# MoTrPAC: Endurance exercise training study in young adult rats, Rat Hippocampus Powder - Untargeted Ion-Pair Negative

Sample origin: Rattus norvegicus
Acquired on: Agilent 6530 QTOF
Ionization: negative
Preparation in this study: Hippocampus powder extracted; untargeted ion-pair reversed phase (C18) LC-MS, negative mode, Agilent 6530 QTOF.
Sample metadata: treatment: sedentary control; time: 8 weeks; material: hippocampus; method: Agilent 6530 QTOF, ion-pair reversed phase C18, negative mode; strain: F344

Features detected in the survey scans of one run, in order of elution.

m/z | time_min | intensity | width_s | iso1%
693.391 | 9.73 | 3.2e3 | 7 | 47
370.979 | 9.73 | 2.9e3 | 5 | -
649.991 | 9.73 | 2.9e3 | 4 | -
868.002 | 9.73 | 2.1e3 | 6 | -
1115.001 | 9.73 | 1.4e3 | 4 | -
671.975 | 9.73 | 1.2e3 | 4 | -
184.986 | 9.75 | 4.9e3 | 6 | -
694.128 | 9.75 | 3.3e3 | 12 | 32
696.366 | 9.75 | 1.6e3 | 8 | 47
369.276 | 9.75 | 1.6e3 | 8 | -
137.037 | 9.75 | 1.4e3 | 6 | -
1185.092 | 9.76 | 5.3e3 | 6 | 35
59.015 | 9.76 | 2.7e3 | 7 | -
561.967 | 9.76 | 2.0e3 | 3 | -
950.043 | 9.76 | 1.6e3 | 5 | -
764.052 | 9.78 | 5.1e3 | 7 | 41
928.060 | 9.78 | 3.9e3 | 6 | 33
282.953 | 9.78 | 3.3e3 | 7 | -
827.046 | 9.78 | 3.1e3 | 7 | -
539.984 | 9.78 | 3.1e3 | 5 | -
883.999 | 9.78 | 2.7e3 | 5 | -
709.117 | 9.78 | 1.4e3 | 5 | -
656.031 | 9.78 | 1.4e3 | 11 | -
507.140 | 9.80 | 5.0e3 | 6 | 28
959.984 | 9.80 | 4.7e3 | 5 | 26
938.003 | 9.80 | 3.2e3 | 5 | 39
357.089 | 9.80 | 2.9e3 | 8 | 33
605.107 | 9.80 | 2.7e3 | 6 | -
455.056 | 9.80 | 1.5e3 | 6 | -
659.934 | 9.80 | 1.2e3 | 5 | -
1048.009 | 9.80 | 1.1e3 | 8 | -
194.928 | 9.81 | 4.8e3 | 7 | -
777.413 | 9.81 | 3.7e3 | 6 | 27
306.077 | 9.81 | 2.0e3 | 7 | -
1107.143 | 9.83 | 3.0e3 | 5 | 36
780.387 | 9.83 | 2.6e3 | 8 | 43
882.034 | 9.83 | 2.6e3 | 3 | -
1129.121 | 9.83 | 1.5e3 | 3 | -
850.110 | 9.83 | 1.2e3 | 4 | -
1104.045 | 9.85 | 3.7e3 | 4 | 38
1146.045 | 9.85 | 3.0e3 | 4 | -
1180.030 | 9.85 | 1.6e3 | 5 | 42
1048.077 | 9.86 | 3.5e3 | 4 | -
798.935 | 9.86 | 3.0e3 | 6 | -
820.917 | 9.86 | 2.2e3 | 4 | -
1084.926 | 9.86 | 2.1e3 | 5 | -
1169.093 | 9.86 | 1.9e3 | 6 | 62
1135.105 | 9.86 | 1.6e3 | 7 | -
545.972 | 9.86 | 1.6e3 | 5 | -
360.971 | 9.86 | 1.5e3 | 10 | -
1062.944 | 9.88 | 5.5e3 | 6 | -
1018.979 | 9.88 | 5.3e3 | 6 | 18
1113.127 | 9.88 | 4.7e3 | 8 | 54
722.949 | 9.88 | 4.1e3 | 7 | -
885.968 | 9.88 | 3.4e3 | 6 | -
782.015 | 9.88 | 2.8e3 | 10 | -
436.957 | 9.88 | 2.8e3 | 4 | -
907.950 | 9.88 | 2.7e3 | 6 | -
641.205 | 9.88 | 2.2e3 | 7 | 32
740.392 | 9.88 | 1.9e3 | 7 | -
523.990 | 9.90 | 4.3e3 | 6 | 34
807.043 | 9.90 | 3.1e3 | 8 | -
685.005 | 9.90 | 2.4e3 | 7 | -
737.418 | 9.90 | 2.0e3 | 7 | -
612.012 | 9.90 | 1.8e3 | 10 | -
1143.973 | 9.90 | 1.7e3 | 9 | -
1046.982 | 9.90 | 1.7e3 | 7 | -
542.070 | 9.90 | 1.6e3 | 8 | -
1134.012 | 9.90 | 1.5e3 | 8 | -
1169.023 | 9.90 | 1.5e3 | 8 | -
912.073 | 9.90 | 1.5e3 | 9 | 75
973.004 | 9.90 | 1.4e3 | 5 | -
686.052 | 9.91 | 3.7e3 | 4 | -
1081.989 | 9.91 | 1.5e3 | 8 | -
1165.960 | 9.91 | 1.2e3 | 5 | -
681.073 | 9.93 | 5.7e3 | 7 | 22
772.039 | 9.93 | 4.0e3 | 7 | -
1070.974 | 9.93 | 3.9e3 | 6 | -
1136.026 | 9.93 | 3.4e3 | 6 | -
781.038 | 9.93 | 3.3e3 | 8 | -
441.040 | 9.93 | 3.0e3 | 8 | -
999.111 | 9.93 | 2.9e3 | 7 | 29
739.005 | 9.93 | 2.8e3 | 7 | -
868.070 | 9.93 | 2.6e3 | 7 | -
826.037 | 9.93 | 2.6e3 | 7 | -
869.047 | 9.93 | 2.4e3 | 11 | -
1171.962 | 9.93 | 2.1e3 | 7 | -
670.958 | 9.93 | 1.8e3 | 11 | -
716.936 | 9.93 | 1.3e3 | 8 | -
1158.005 | 9.95 | 4.8e3 | 6 | 37
369.000 | 9.95 | 3.8e3 | 6 | -
730.978 | 9.95 | 3.1e3 | 7 | 20
1179.989 | 9.95 | 2.0e3 | 6 | 39
893.896 | 9.95 | 1.6e3 | 4 | -
1021.079 | 9.95 | 1.6e3 | 10 | -
1092.961 | 9.95 | 1.4e3 | 6 | -
1100.985 | 9.95 | 1.2e3 | 7 | -
741.393 | 9.95 | 1.2e3 | 5 | -
1188.012 | 9.95 | 1.2e3 | 6 | -
1120.026 | 9.95 | 1.1e3 | 7 | 85
897.015 | 9.96 | 4.8e3 | 9 | 24
818.010 | 9.96 | 4.2e3 | 8 | 32
1109.985 | 9.96 | 4.1e3 | 5 | -
1088.005 | 9.96 | 3.4e3 | 5 | 40
690.985 | 9.96 | 2.8e3 | 5 | -
780.034 | 9.96 | 2.8e3 | 8 | -
693.001 | 9.96 | 2.7e3 | 7 | -
530.007 | 9.96 | 2.5e3 | 10 | -
1022.953 | 9.96 | 2.2e3 | 4 | -
831.965 | 9.96 | 2.1e3 | 9 | 43
773.083 | 9.96 | 1.4e3 | 7 | -
891.897 | 9.96 | 1.3e3 | 5 | -
760.989 | 9.96 | 1.2e3 | 7 | -
1175.039 | 9.98 | 2.9e3 | 5 | 33
682.956 | 9.98 | 2.6e3 | 6 | -
1197.018 | 9.98 | 2.5e3 | 6 | 43
821.439 | 9.98 | 2.4e3 | 7 | -
532.981 | 9.98 | 2.2e3 | 11 | -
1131.970 | 9.98 | 1.8e3 | 5 | -
552.997 | 9.98 | 1.8e3 | 4 | -
839.992 | 9.98 | 1.3e3 | 6 | -
974.502 | 9.98 | 1.3e3 | 20 | -
918.996 | 9.98 | 1.2e3 | 11 | -
1023.985 | 9.98 | 1.2e3 | 6 | -
1091.977 | 9.98 | 1.1e3 | 4 | -
640.030 | 10.00 | 4.7e3 | 6 | 32
769.989 | 10.00 | 4.2e3 | 5 | 31
824.413 | 10.00 | 2.2e3 | 8 | 53
683.217 | 10.00 | 1.8e3 | 7 | -
513.005 | 10.00 | 1.7e3 | 7 | -
320.979 | 10.00 | 1.6e3 | 5 | -
673.968 | 10.00 | 1.4e3 | 13 | -
518.085 | 10.01 | 2.8e3 | 7 | -
662.014 | 10.01 | 2.1e3 | 7 | -
405.029 | 10.01 | 2.0e3 | 6 | -
583.100 | 10.01 | 1.3e3 | 7 | -
683.995 | 10.01 | 1.1e3 | 7 | -
674.083 | 10.03 | 1.2e3 | 9 | -
955.974 | 10.05 | 1.4e3 | 33 | -
615.986 | 10.05 | 1.2e3 | 7 | -
1018.528 | 10.06 | 2.4e3 | 16 | 54
781.443 | 10.06 | 2.4e3 | 8 | 52
784.418 | 10.06 | 2.3e3 | 8 | 41
604.106 | 10.06 | 1.7e3 | 8 | 61
1015.552 | 10.08 | 1.7e3 | 11 | 52
684.140 | 10.10 | 2.1e3 | 6 | 29
916.212 | 10.11 | 1.6e3 | 7 | -
720.145 | 10.11 | 1.4e3 | 14 | -
868.439 | 10.13 | 4.4e3 | 7 | 55
1059.580 | 10.13 | 2.8e3 | 13 | 50
865.465 | 10.13 | 2.6e3 | 7 | 47
612.148 | 10.15 | 1.1e3 | 12 | -
828.444 | 10.18 | 2.8e3 | 8 | 50
404.132 | 10.20 | 5.0e3 | 7 | 25
426.113 | 10.20 | 1.8e3 | 7 | -
390.116 | 10.21 | 1.7e3 | 7 | -
527.969 | 10.21 | 1.7e3 | 10 | -
124.985 | 10.21 | 1.4e3 | 10 | -
825.470 | 10.21 | 1.4e3 | 8 | 60
455.098 | 10.21 | 1.3e3 | 7 | -
740.187 | 10.23 | 5.3e3 | 7 | 40
912.465 | 10.25 | 2.9e3 | 8 | 52
762.168 | 10.25 | 2.1e3 | 8 | -
909.491 | 10.25 | 1.8e3 | 7 | -
130.945 | 10.25 | 1.2e3 | 12 | -
217.065 | 10.26 | 3.8e3 | 5 | -
1103.605 | 10.26 | 3.2e3 | 13 | 52
302.043 | 10.26 | 2.3e3 | 6 | -
435.137 | 10.26 | 2.2e3 | 6 | -
726.172 | 10.26 | 1.7e3 | 7 | -
387.024 | 10.26 | 1.6e3 | 8 | -
299.068 | 10.28 | 1.8e3 | 7 | -
457.120 | 10.28 | 1.4e3 | 5 | -
466.050 | 10.28 | 1.4e3 | 7 | -
381.072 | 10.28 | 1.1e3 | 7 | -
444.069 | 10.30 | 2.9e3 | 6 | 19
661.073 | 10.30 | 1.3e3 | 9 | 52
551.031 | 10.30 | 1.2e3 | 8 | -
909.378 | 10.31 | 2.3e3 | 8 | 71
463.010 | 10.31 | 1.2e3 | 4 | -
1194.633 | 10.33 | 4.3e3 | 12 | 44
1147.632 | 10.33 | 3.2e3 | 9 | 60
890.288 | 10.33 | 1.7e3 | 4 | -
869.494 | 10.33 | 1.6e3 | 5 | -
872.471 | 10.33 | 1.5e3 | 5 | 46
683.165 | 10.33 | 1.2e3 | 11 | -
956.492 | 10.35 | 2.2e3 | 5 | -
572.217 | 10.35 | 1.3e3 | 6 | 45
717.084 | 10.36 | 2.5e3 | 6 | -
748.161 | 10.36 | 1.8e3 | 5 | -
802.059 | 10.36 | 1.7e3 | 7 | -
495.019 | 10.36 | 1.7e3 | 8 | -
774.074 | 10.36 | 1.6e3 | 10 | -
432.025 | 10.36 | 1.5e3 | 6 | -
672.130 | 10.36 | 1.3e3 | 8 | -
637.121 | 10.38 | 3.1e3 | 5 | 30
752.095 | 10.38 | 2.9e3 | 7 | 29
1043.158 | 10.38 | 2.4e3 | 7 | -
689.090 | 10.38 | 2.2e3 | 5 | -
1037.145 | 10.38 | 1.7e3 | 8 | -
771.097 | 10.38 | 1.6e3 | 6 | -
985.176 | 10.38 | 1.5e3 | 5 | -
429.051 | 10.38 | 1.5e3 | 9 | -
423.037 | 10.38 | 1.3e3 | 7 | -
271.058 | 10.38 | 1.3e3 | 4 | -
1119.149 | 10.38 | 1.2e3 | 8 | -
768.088 | 10.38 | 1.2e3 | 6 | -
593.157 | 10.40 | 5.5e3 | 5 | 21
941.212 | 10.40 | 4.0e3 | 5 | 56
289.068 | 10.40 | 3.9e3 | 6 | -
1078.166 | 10.40 | 3.5e3 | 7 | 52
749.113 | 10.40 | 3.1e3 | 9 | 31
146.046 | 10.40 | 3.0e3 | 6 | -
963.194 | 10.40 | 2.7e3 | 6 | 69
730.111 | 10.40 | 2.6e3 | 8 | -
1174.129 | 10.40 | 2.1e3 | 6 | 29
1097.166 | 10.40 | 1.9e3 | 6 | 49
991.137 | 10.40 | 1.8e3 | 5 | -
1100.147 | 10.40 | 1.4e3 | 8 | -
403.009 | 10.41 | 5.3e3 | 8 | 37
667.105 | 10.41 | 4.5e3 | 6 | 28
949.212 | 10.41 | 3.9e3 | 5 | 51
96.010 | 10.41 | 3.9e3 | 4 | -
650.146 | 10.41 | 3.5e3 | 8 | -
1075.184 | 10.41 | 3.3e3 | 6 | 33
1056.183 | 10.41 | 3.1e3 | 6 | 41
933.247 | 10.41 | 3.0e3 | 5 | 58
727.131 | 10.41 | 3.0e3 | 6 | 49
128.036 | 10.41 | 2.8e3 | 7 | -
1015.164 | 10.41 | 2.7e3 | 6 | 45
95.349 | 10.41 | 2.4e3 | 7 | -
226.036 | 10.41 | 2.3e3 | 4 | -
1188.442 | 10.41 | 2.1e3 | 7 | 69
1158.132 | 10.41 | 2.1e3 | 5 | 51
95.158 | 10.41 | 2.0e3 | 5 | -
95.254 | 10.41 | 1.9e3 | 6 | -
1166.461 | 10.41 | 1.8e3 | 4 | -
998.200 | 10.41 | 1.6e3 | 6 | -
1053.202 | 10.41 | 1.5e3 | 5 | -
665.066 | 10.41 | 1.5e3 | 8 | 32
70.162 | 10.41 | 1.4e3 | 7 | -
401.057 | 10.41 | 1.3e3 | 9 | -
862.367 | 10.41 | 1.3e3 | 6 | -
550.108 | 10.41 | 1.3e3 | 4 | -
840.386 | 10.41 | 1.3e3 | 7 | -
125.905 | 10.41 | 1.2e3 | 4 | -
68.245 | 10.43 | 5.5e3 | 7 | -
68.328 | 10.43 | 4.5e3 | 6 | -
68.162 | 10.43 | 4.4e3 | 7 | -
68.079 | 10.43 | 4.1e3 | 6 | -
832.060 | 10.43 | 2.8e3 | 7 | 37
68.411 | 10.43 | 2.7e3 | 7 | -
848.056 | 10.43 | 2.5e3 | 9 | 47
976.218 | 10.43 | 1.8e3 | 6 | -
68.495 | 10.43 | 1.7e3 | 6 | -
70.078 | 10.43 | 1.7e3 | 8 | -
67.996 | 10.43 | 1.5e3 | 7 | -
798.341 | 10.43 | 1.5e3 | 6 | -
823.152 | 10.43 | 1.4e3 | 7 | -
95.541 | 10.43 | 1.3e3 | 6 | -
97.451 | 10.43 | 1.2e3 | 7 | -
729.075 | 10.43 | 1.2e3 | 6 | -
69.994 | 10.45 | 1.8e3 | 8 | -
69.910 | 10.45 | 1.3e3 | 8 | -
1013.178 | 10.46 | 5.1e3 | 6 | 41
1035.164 | 10.46 | 2.7e3 | 5 | 46
790.165 | 10.46 | 1.5e3 | 4 | -
1114.212 | 10.48 | 3.8e3 | 4 | 41
1136.193 | 10.48 | 2.9e3 | 4 | 46
743.027 | 10.48 | 2.4e3 | 9 | -
810.122 | 10.50 | 5.5e3 | 5 | 36
1191.658 | 10.50 | 2.7e3 | 17 | 63
745.022 | 10.50 | 1.3e3 | 13 | -
709.089 | 10.51 | 5.1e3 | 7 | 34
832.100 | 10.51 | 3.5e3 | 5 | 40
693.188 | 10.51 | 2.5e3 | 5 | 42
1172.163 | 10.51 | 1.8e3 | 6 | 38
1194.144 | 10.51 | 1.7e3 | 7 | 61
671.208 | 10.51 | 1.7e3 | 5 | -
1007.044 | 10.51 | 1.4e3 | 8 | -
237.007 | 10.51 | 1.1e3 | 6 | -
947.121 | 10.53 | 5.4e3 | 6 | 42
969.105 | 10.53 | 4.3e3 | 5 | 50
991.086 | 10.53 | 3.4e3 | 5 | 42
695.282 | 10.53 | 2.9e3 | 6 | 22
731.070 | 10.53 | 2.1e3 | 7 | -
506.026 | 10.53 | 1.6e3 | 7 | -
61.989 | 10.55 | 5.5e3 | 9 | -
569.026 | 10.55 | 3.1e3 | 7 | -
830.189 | 10.55 | 2.8e3 | 5 | 40
874.153 | 10.55 | 2.5e3 | 6 | 40
798.235 | 10.55 | 2.5e3 | 5 | 53
1081.379 | 10.55 | 2.3e3 | 5 | 79
937.149 | 10.55 | 2.1e3 | 5 | 40
959.131 | 10.55 | 1.2e3 | 4 | -
1035.043 | 10.55 | 1.2e3 | 4 | -
765.006 | 10.55 | 1.2e3 | 11 | -
795.260 | 10.56 | 4.1e3 | 5 | 47
346.137 | 10.56 | 3.7e3 | 9 | -
654.003 | 10.56 | 2.5e3 | 6 | -
512.115 | 10.56 | 2.1e3 | 7 | -
1013.059 | 10.56 | 1.6e3 | 6 | -
594.117 | 10.56 | 1.6e3 | 9 | -
600.068 | 10.56 | 1.3e3 | 9 | -
877.262 | 10.56 | 1.3e3 | 6 | 48
738.981 | 10.56 | 1.2e3 | 7 | -
509.141 | 10.58 | 3.6e3 | 7 | 29
410.145 | 10.58 | 2.4e3 | 6 | -
515.089 | 10.58 | 2.1e3 | 7 | -
591.142 | 10.58 | 2.1e3 | 6 | 38
883.213 | 10.58 | 1.4e3 | 5 | 39
1108.038 | 10.60 | 1.2e3 | 6 | 38
347.149 | 10.61 | 1.2e3 | 7 | -
622.991 | 10.63 | 5.3e3 | 6 | 15
707.971 | 10.63 | 2.2e3 | 7 | 34
686.036 | 10.63 | 1.7e3 | 7 | -
792.946 | 10.63 | 1.6e3 | 5 | -
1181.039 | 10.63 | 1.2e3 | 4 | -
543.965 | 10.63 | 1.1e3 | 8 | -
521.983 | 10.65 | 4.0e3 | 12 | 18
793.102 | 10.65 | 3.2e3 | 6 | 32
771.119 | 10.65 | 2.9e3 | 8 | 34
878.081 | 10.65 | 1.8e3 | 8 | -
645.010 | 10.65 | 1.4e3 | 8 | -
708.014 | 10.65 | 1.3e3 | 5 | -
963.054 | 10.66 | 1.2e3 | 7 | 30
847.136 | 10.68 | 2.3e3 | 8 | 30
533.174 | 10.68 | 1.9e3 | 8 | 43
790.126 | 10.68 | 1.3e3 | 8 | 53
891.108 | 10.71 | 3.8e3 | 6 | 33
828.113 | 10.71 | 3.8e3 | 6 | 45
1035.175 | 10.71 | 2.6e3 | 7 | 55
869.125 | 10.71 | 2.5e3 | 8 | 32
910.119 | 10.71 | 1.2e3 | 7 | 42
1013.193 | 10.73 | 5.7e3 | 6 | 40
1057.153 | 10.73 | 2.4e3 | 7 | -
976.089 | 10.73 | 1.7e3 | 6 | 44
463.114 | 10.73 | 1.4e3 | 8 | -
913.089 | 10.73 | 1.3e3 | 7 | -
621.037 | 10.78 | 3.2e3 | 7 | 28
627.123 | 10.78 | 1.8e3 | 7 | -
1127.199 | 10.78 | 1.8e3 | 6 | 54
660.011 | 10.78 | 1.3e3 | 7 | -
1096.578 | 10.78 | 1.1e3 | 7 | -
707.079 | 10.81 | 5.5e3 | 5 | 26
638.031 | 10.81 | 4.9e3 | 7 | 28
1028.146 | 10.81 | 3.6e3 | 5 | 44
302.052 | 10.81 | 3.5e3 | 8 | -
1006.166 | 10.81 | 3.4e3 | 5 | 46
1050.129 | 10.81 | 2.3e3 | 5 | 42
1072.112 | 10.81 | 2.1e3 | 4 | -
729.060 | 10.81 | 1.8e3 | 5 | -
865.029 | 10.81 | 1.4e3 | 7 | -
775.178 | 10.81 | 1.4e3 | 4 | -
751.042 | 10.81 | 1.3e3 | 5 | -
1192.093 | 10.83 | 4.0e3 | 6 | 37
342.044 | 10.83 | 2.1e3 | 9 | -
432.127 | 10.83 | 1.9e3 | 7 | -
827.056 | 10.83 | 1.8e3 | 7 | -
419.988 | 10.83 | 1.7e3 | 5 | -
427.022 | 10.83 | 1.4e3 | 6 | -
1170.107 | 10.85 | 1.6e3 | 8 | -
755.075 | 10.85 | 1.5e3 | 6 | -
603.956 | 10.85 | 1.2e3 | 7 | -
558.900 | 10.85 | 1.1e3 | 9 | -
1012.984 | 10.86 | 4.6e3 | 6 | 24
893.005 | 10.86 | 3.2e3 | 8 | 43
744.083 | 10.88 | 5.0e3 | 7 | 29
728.152 | 10.88 | 4.7e3 | 7 | 34
1034.965 | 10.88 | 3.3e3 | 7 | 53
1056.948 | 10.88 | 2.6e3 | 6 | 22
549.953 | 10.88 | 1.7e3 | 7 | -
914.985 | 10.88 | 1.6e3 | 9 | -
634.928 | 10.88 | 1.4e3 | 7 | -
750.134 | 10.88 | 1.4e3 | 6 | -
561.908 | 10.88 | 1.3e3 | 9 | -
776.112 | 10.90 | 1.5e3 | 10 | 43
1078.930 | 10.90 | 1.5e3 | 6 | -
766.066 | 10.90 | 1.1e3 | 6 | -
612.947 | 10.91 | 2.3e3 | 11 | -
719.906 | 10.91 | 1.4e3 | 6 | -
768.182 | 10.93 | 2.1e3 | 6 | -
652.047 | 10.95 | 5.7e3 | 8 | 29
674.029 | 10.96 | 1.7e3 | 7 | 37
662.216 | 11.04 | 1.3e3 | 8 | 53
194.989 | 11.19 | 3.8e3 | 8 | -
459.194 | 11.19 | 1.4e3 | 8 | 32
132.924 | 11.21 | 4.8e3 | 20 | -
178.977 | 11.21 | 4.7e3 | 7 | -
84.991 | 11.21 | 3.6e3 | 5 | -
241.011 | 11.21 | 2.2e3 | 6 | -
443.183 | 11.21 | 2.1e3 | 7 | -
327.196 | 11.23 | 4.3e3 | 44 | 25
115.921 | 11.23 | 2.6e3 | 33 | -
395.148 | 11.23 | 1.7e3 | 20 | -
130.993 | 11.23 | 1.4e3 | 13 | -
945.132 | 11.23 | 1.2e3 | 7 | 35
185.028 | 11.24 | 1.1e3 | 8 | -
1159.104 | 11.26 | 4.5e3 | 8 | 53
112.986 | 11.26 | 3.6e3 | 10 | -
